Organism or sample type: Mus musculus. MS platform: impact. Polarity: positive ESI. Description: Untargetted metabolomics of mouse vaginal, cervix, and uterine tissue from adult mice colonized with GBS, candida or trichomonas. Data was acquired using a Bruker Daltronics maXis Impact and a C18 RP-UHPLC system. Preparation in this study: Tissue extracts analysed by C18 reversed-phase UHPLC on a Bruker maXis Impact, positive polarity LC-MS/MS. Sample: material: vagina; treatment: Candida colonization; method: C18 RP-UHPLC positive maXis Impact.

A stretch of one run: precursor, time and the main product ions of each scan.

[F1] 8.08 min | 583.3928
{(184.0731 3); (323.1418 3); (558.0133 4); (581.3186 3); (583.3927 100)}

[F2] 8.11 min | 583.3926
{(337.2039 4); (519.2690 5); (558.0142 4); (581.3564 5); (583.3923 100)}

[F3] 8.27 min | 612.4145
{(184.0717 8); (255.2338 4); (283.2615 3); (557.1652 4); (612.4172 100)}

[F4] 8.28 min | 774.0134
{(86.0985 3); (95.0866 1); (120.9667 2); (124.9995 2); (146.9806 3); (164.0080 7); (184.0727 100); (185.0767 10); (186.0770 3); (385.2722 5); (387.2914 2); (389.2991 2); (463.2212 1); (595.4704 3); (629.5478 4); (630.5600 3); (631.5046 2); (632.5164 2); (711.5364 1); (719.4622 4); (729.4839 9); (730.4893 3); (731.4987 1); (770.5639 2); (770.5986 2); (771.4998 1); (771.6124 2); (774.0212 11)}

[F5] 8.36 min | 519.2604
{(363.1669 3); (371.2632 5); (516.3922 12); (519.2609 100)}

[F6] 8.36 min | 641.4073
{(283.2585 2); (311.2893 1); (638.3792 3); (639.3279 1); (639.3908 29); (641.4088 100)}

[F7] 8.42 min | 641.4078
{(255.2279 1); (283.2633 3); (556.3497 2); (639.3912 21); (641.4075 100)}

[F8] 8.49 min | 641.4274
{(134.0574 2); (184.0727 3); (283.2649 4); (556.3478 2); (563.3627 2); (638.3792 2); (639.3906 21); (641.4272 100)}

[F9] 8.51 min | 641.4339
{(175.1328 2); (283.2599 4); (311.2910 1); (639.3884 14); (641.4319 100)}

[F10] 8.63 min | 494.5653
{(184.0741 3); (492.5584 3); (494.5663 100)}

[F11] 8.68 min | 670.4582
{(184.0736 5); (311.2558 10); (621.4118 3); (667.4103 5); (668.4479 3); (670.4570 100)}

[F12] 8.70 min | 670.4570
{(175.1325 2); (184.0723 3); (311.2524 3); (311.2882 2); (667.4197 5); (668.4255 3); (670.4560 100)}

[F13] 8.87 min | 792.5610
{(124.9995 2); (146.9815 13); (164.0065 2); (184.0725 100); (185.0777 7); (267.2676 2); (339.2894 2); (341.3052 4); (352.2855 2); (603.5353 4); (604.5372 8); (605.5483 23); (606.5535 9); (650.5213 2); (651.5341 27); (652.5374 14); (653.5457 3); (655.5678 6); (656.5684 3); (731.4975 5); (732.5064 4); (733.5157 5); (734.5183 2); (735.4977 2); (756.5485 3); (782.5627 3); (789.5507 2); (790.5724 5)}

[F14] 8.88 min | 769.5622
{(86.0975 4); (146.9810 20); (164.0087 3); (164.9931 3); (184.0721 100); (185.0758 6); (551.5009 3); (561.5266 4); (562.5258 3); (573.4820 2); (577.5193 3); (583.5071 3); (627.5345 5); (628.5439 3); (629.5491 3); (697.4775 3); (707.4997 11); (708.5024 6); (709.5024 2); (723.4941 5); (724.4971 3); (729.4861 2); (756.5515 6); (757.5544 3); (766.0128 3); (766.5712 11); (767.4572 2); (767.5729 9)}

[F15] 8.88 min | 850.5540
{(86.0981 5); (146.9819 35); (184.0723 11); (305.9813 2); (577.5191 10); (578.5152 4); (599.4353 3); (599.4992 23); (600.5034 12); (671.4993 7); (672.5015 2); (723.4940 34); (724.4923 15); (725.5034 5); (780.5524 2); (782.3553 2); (782.4393 2); (782.5663 100); (783.4985 2); (783.5699 51); (784.5749 15); (785.5809 3); (789.4969 3); (795.4935 4); (816.5507 2); (848.5817 4); (850.5474 5)}

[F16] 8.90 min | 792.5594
{(86.0981 5); (124.9984 3); (146.9813 19); (164.0070 3); (184.0726 100); (185.0754 7); (267.2678 3); (587.5389 4); (603.5325 5); (604.5399 9); (605.5504 22); (606.5538 10); (607.5067 3); (607.5547 3); (609.4991 2); (611.5027 3); (651.5339 33); (652.5399 15); (653.5434 4); (655.5671 7); (731.4995 19); (732.5005 9); (733.5121 13); (734.5199 7); (735.4948 4); (756.5540 3); (782.5670 3); (790.5714 14)}

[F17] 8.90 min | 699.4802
{(135.1176 3); (164.0104 2); (184.0729 46); (266.2826 3); (279.2695 6); (311.2564 4); (311.2965 3); (313.2726 2); (337.2745 29); (338.2715 7); (339.2873 13); (364.2566 4); (447.2900 5); (664.4464 2); (674.7715 3); (696.4741 2); (696.6584 3); (697.6531 2); (699.4800 100)}

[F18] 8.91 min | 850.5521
{(86.0969 8); (146.9816 47); (164.9934 6); (184.0715 11); (305.9780 2); (478.3331 3); (577.5175 11); (578.5232 7); (599.4999 18); (600.5051 8); (649.5334 2); (671.4974 10); (672.5049 7); (673.5159 4); (723.4926 37); (724.4960 21); (725.5063 4); (780.5410 3); (782.5673 100); (783.5727 51); (784.5737 13); (787.4903 2); (789.4993 3); (795.4933 13); (796.4897 5); (797.5106 3); (847.5768 3); (848.5633 4)}

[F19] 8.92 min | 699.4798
{(95.0879 3); (107.0867 2); (184.0731 25); (266.2842 4); (279.2673 4); (311.2563 2); (311.2977 5); (313.2717 5); (337.2269 2); (337.2724 31); (338.2772 8); (339.2898 4); (340.2933 2); (364.2604 6); (559.5129 2); (563.3683 2); (696.5146 2); (699.4789 100)}

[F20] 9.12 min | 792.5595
{(86.0972 5); (146.9811 24); (184.0726 100); (185.0755 7); (341.3023 4); (577.5187 4); (599.5038 7); (600.5026 3); (603.5360 6); (604.5367 9); (605.5486 25); (606.5536 10); (607.5601 3); (611.4667 4); (621.4840 8); (622.4881 4); (651.5342 38); (652.5397 18); (653.5484 7); (655.5677 5); (723.4960 7); (731.5032 3); (733.5187 5); (734.5231 4); (745.4818 7); (782.5693 14); (783.5680 6); (790.5650 7)}

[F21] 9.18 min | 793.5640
{(86.0978 4); (109.1003 4); (146.9817 27); (184.0724 100); (185.0749 9); (354.2797 3); (577.5167 4); (599.5078 6); (600.5065 4); (605.5505 21); (606.5561 13); (621.4876 4); (622.4847 3); (650.5218 4); (651.5361 42); (652.5369 19); (653.5455 8); (655.5687 6); (656.5696 3); (723.4926 6); (733.5112 8); (734.5179 3); (745.4749 5); (756.5496 3); (782.5681 11); (783.5730 5); (790.5613 6); (791.5624 3)}

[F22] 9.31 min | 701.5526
{(86.0980 2); (97.1014 1); (109.1030 2); (124.9996 3); (135.1167 2); (149.1322 1); (151.1476 1); (184.0730 100); (185.0750 4); (186.0776 1); (226.9512 2); (263.2395 1); (266.2888 1); (279.2662 4); (313.2719 3); (337.2734 25); (338.2762 7); (339.2862 5); (364.2597 5); (559.5093 4); (563.5302 1); (698.1238 7); (698.4568 11); (698.7883 5); (699.1310 5); (699.4590 1)}

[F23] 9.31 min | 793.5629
{(86.0987 8); (146.9814 30); (184.0724 100); (185.0760 7); (265.2539 5); (341.3048 6); (599.5029 9); (605.5497 37); (606.5518 19); (607.5555 6); (609.5197 4); (621.4819 5); (649.5231 5); (651.5330 41); (652.5373 15); (653.5493 18); (654.5552 6); (655.5634 7); (723.4913 8); (731.4984 8); (732.4997 4); (733.5059 9); (734.5123 4); (756.5475 5); (782.5701 13); (783.5673 5); (790.5723 12); (791.5634 7)}

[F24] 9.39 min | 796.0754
{(86.0981 11); (95.0861 6); (146.9809 56); (184.0727 100); (185.0757 7); (385.2762 7); (599.5010 17); (607.5549 7); (609.5292 7); (621.4874 9); (625.5120 7); (651.5349 37); (652.5389 30); (653.5460 29); (654.5474 10); (655.5648 21); (656.5693 8); (723.4910 17); (733.5146 13); (734.5244 7); (745.4775 11); (749.5172 7); (756.5562 8); (782.5703 29); (783.5752 12); (792.5767 9); (793.5867 11); (794.5547 6)}

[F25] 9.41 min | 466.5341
{(71.0906 3); (466.5342 100)}

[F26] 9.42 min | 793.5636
{(86.0980 10); (95.0866 7); (146.9811 42); (184.0724 100); (185.0774 8); (341.3019 5); (577.5131 5); (587.5394 6); (599.5044 6); (605.5514 46); (606.5552 21); (607.5554 6); (621.4881 7); (649.5128 6); (651.5343 33); (652.5403 11); (653.5472 18); (654.5500 6); (655.5677 12); (723.4962 12); (731.4934 14); (732.4994 5); (733.5121 16); (734.5166 6); (745.4762 6); (782.5665 16); (790.5721 16); (791.5704 12)}

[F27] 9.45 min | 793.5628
{(86.0975 8); (146.9813 41); (164.0081 11); (184.0730 100); (185.0781 8); (341.3037 6); (585.5264 6); (599.5031 11); (604.5402 7); (605.5511 60); (606.5516 25); (607.5571 7); (621.4869 6); (649.5179 9); (650.5175 6); (651.5325 42); (652.5379 15); (653.5468 17); (655.5650 8); (724.5048 6); (731.5006 18); (732.5010 10); (733.5172 17); (749.5062 6); (782.5629 15); (783.5707 10); (790.5647 17); (791.5753 10)}

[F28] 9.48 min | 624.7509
{(331.9525 2); (351.9584 1); (393.9706 2); (413.9762 1); (415.9702 2); (455.9851 2); (475.9928 2); (477.9885 4); (540.0046 11); (541.0071 2); (558.0158 5); (622.0287 100); (623.0318 17); (624.7524 1)}

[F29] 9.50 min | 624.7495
{(393.9685 2); (413.9754 1); (415.9730 2); (455.9859 2); (475.9929 2); (477.9880 4); (540.0054 11); (541.0068 1); (558.0145 4); (622.0289 100); (623.0313 18); (624.7487 1)}

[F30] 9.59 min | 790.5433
{(120.9665 3); (124.9992 2); (146.9812 5); (164.0077 7); (184.0726 100); (185.0756 11); (186.0771 2); (341.3029 2); (603.5344 4); (604.5415 2); (605.5521 6); (606.5532 2); (627.5381 3); (649.5155 9); (650.5212 4); (651.5327 2); (731.4982 2); (733.5132 2); (747.4936 5); (748.5026 2); (786.5400 4); (786.5978 2); (787.0456 15); (787.5458 11); (787.6038 6); (788.0481 4); (788.6024 2); (790.5381 7)}

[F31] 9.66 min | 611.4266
{(184.0712 5); (200.9509 6); (255.2267 8); (282.2849 4); (283.2628 13); (611.4260 100)}

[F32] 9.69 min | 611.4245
{(184.0719 13); (200.9475 5); (255.2324 6); (283.2598 4); (611.4262 100)}

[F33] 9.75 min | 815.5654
{(71.0774 1); (86.0982 2); (109.1027 1); (120.9676 1); (121.1008 1); (146.9811 8); (164.0092 2); (184.0335 2); (184.0726 100); (185.0759 8); (207.9978 9); (609.5218 1); (627.5349 4); (628.5361 3); (629.5490 8); (631.5242 2); (633.5831 2); (673.5175 1); (675.5397 2); (755.5057 10); (756.4976 3); (757.5170 2); (782.5613 2); (812.5120 9); (812.6057 6); (813.5315 8); (813.6180 3); (815.5622 50)}

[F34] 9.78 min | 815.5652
{(86.0984 2); (120.9647 2); (146.9811 7); (184.0728 100); (185.0762 7); (207.9980 8); (341.3004 1); (605.5563 2); (627.5378 2); (628.5444 3); (629.5507 4); (630.5495 2); (631.5089 3); (631.5706 2); (673.5310 2); (674.5314 1); (675.5309 3); (723.5056 1); (755.5034 8); (756.5093 4); (757.4910 2); (773.5104 1); (812.5148 9); (812.6180 5); (813.5258 6); (813.6249 3); (815.5613 61)}

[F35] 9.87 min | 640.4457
{(145.1011 4); (283.2603 6); (311.2918 4); (638.7484 8); (640.4478 100)}

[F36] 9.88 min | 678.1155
{(184.0728 10); (641.4449 7); (675.4254 50); (675.5212 10); (676.4321 26); (678.1171 100)}

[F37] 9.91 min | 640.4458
{(283.2612 7); (638.7462 6); (640.4492 100)}

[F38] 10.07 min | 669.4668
{(90.9772 6); (158.9599 8); (226.9514 25); (264.2688 5); (649.1005 5); (666.4512 5); (667.9443 7); (669.4667 100)}

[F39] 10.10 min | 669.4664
{(158.9666 6); (226.9488 14); (265.9639 3); (283.2646 3); (667.7487 3); (667.9363 4); (669.4664 100)}

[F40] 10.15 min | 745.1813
{(81.0720 5); (95.0870 4); (97.1024 6); (123.1193 6); (184.0736 20); (226.9521 7); (265.9643 5); (267.2667 6); (308.2919 6); (310.3148 5); (339.2864 5); (361.2718 8); (388.2577 6); (603.5345 100); (604.5380 30); (605.5483 60); (606.5525 19); (741.4926 4); (741.5432 6); (741.8358 5); (742.4915 7); (743.4890 7); (743.6589 8); (745.1799 83)}

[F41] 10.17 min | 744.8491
{(109.1004 11); (121.0982 6); (164.0050 8); (184.0751 20); (226.9513 6); (265.2555 10); (265.9596 9); (267.2687 6); (308.2950 10); (337.2678 9); (341.3045 7); (361.2743 9); (600.4901 7); (603.5334 100); (604.5383 47); (605.5471 60); (606.5538 19); (607.5681 6); (741.4915 8); (741.8231 13); (742.5333 6); (744.8441 95)}

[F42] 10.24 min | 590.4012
{(90.9759 5); (184.8870 4); (216.9199 7); (226.9516 8); (252.8742 5); (320.8610 5); (587.5508 100); (588.4948 6); (588.5535 40); (590.3987 68)}

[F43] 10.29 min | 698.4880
{(158.9629 13); (226.9519 24); (311.3003 8); (362.9247 5); (695.4688 4); (698.4871 100)}

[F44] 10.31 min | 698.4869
{(119.0867 5); (158.9632 17); (184.0713 5); (226.9501 27); (311.2942 8); (695.4467 4); (696.4405 5); (696.6364 4); (698.4917 100)}

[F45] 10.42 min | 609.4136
{(129.9866 11); (158.9642 5); (200.9506 9); (609.4136 100)}

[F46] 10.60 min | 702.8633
{(90.9783 9); (129.9881 6); (158.9635 26); (226.9504 100); (265.9625 11); (362.9294 10); (430.9170 8)}

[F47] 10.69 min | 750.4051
{(158.9654 3); (216.9213 2); (226.9513 5); (265.9644 2); (294.3124 2); (308.3028 1); (361.2714 7); (362.2764 1); (605.5500 1); (693.3509 3); (694.3645 2); (709.3802 100); (710.3854 56); (711.3832 53); (712.2979 2); (712.3828 25); (713.3817 3); (750.4083 3)}

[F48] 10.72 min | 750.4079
{(158.9632 1); (216.9225 1); (226.9509 4); (361.2715 3); (693.3471 1); (709.3804 100); (710.3832 46); (711.3796 48); (712.3827 17); (713.3828 3); (750.4149 2)}

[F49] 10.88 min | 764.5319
{(90.9773 7); (120.9670 5); (158.9632 12); (164.0074 28); (184.0734 39); (216.9246 6); (218.9194 14); (226.9494 47); (255.9325 5); (265.9619 7); (313.2738 6); (352.8951 5); (362.9212 6); (599.5024 6); (600.5090 5); (621.4794 8); (622.4922 8); (623.5125 5); (625.5255 7); (719.4656 8); (761.5740 5); (762.5082 11); (764.5279 100)}

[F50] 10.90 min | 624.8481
{(158.9633 2); (226.9495 3); (331.9548 1); (393.9715 2); (413.9740 2); (415.9708 1); (455.9873 2); (475.9939 2); (477.9873 4); (540.0046 11); (541.0076 2); (558.0135 4); (622.0287 100); (623.0323 16)}

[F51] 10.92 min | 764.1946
{(120.9675 9); (158.9656 12); (164.0091 22); (184.0736 49); (185.0782 6); (216.9228 18); (218.9165 8); (226.9499 58); (265.9640 7); (294.9350 8); (313.2758 8); (352.8950 9); (354.8910 7); (362.9275 8); (420.8831 9); (599.5023 11); (621.4846 25); (622.4882 13); (625.5237 10); (626.5341 6); (719.4625 7); (762.4330 7); (762.5085 19); (764.1944 100)}
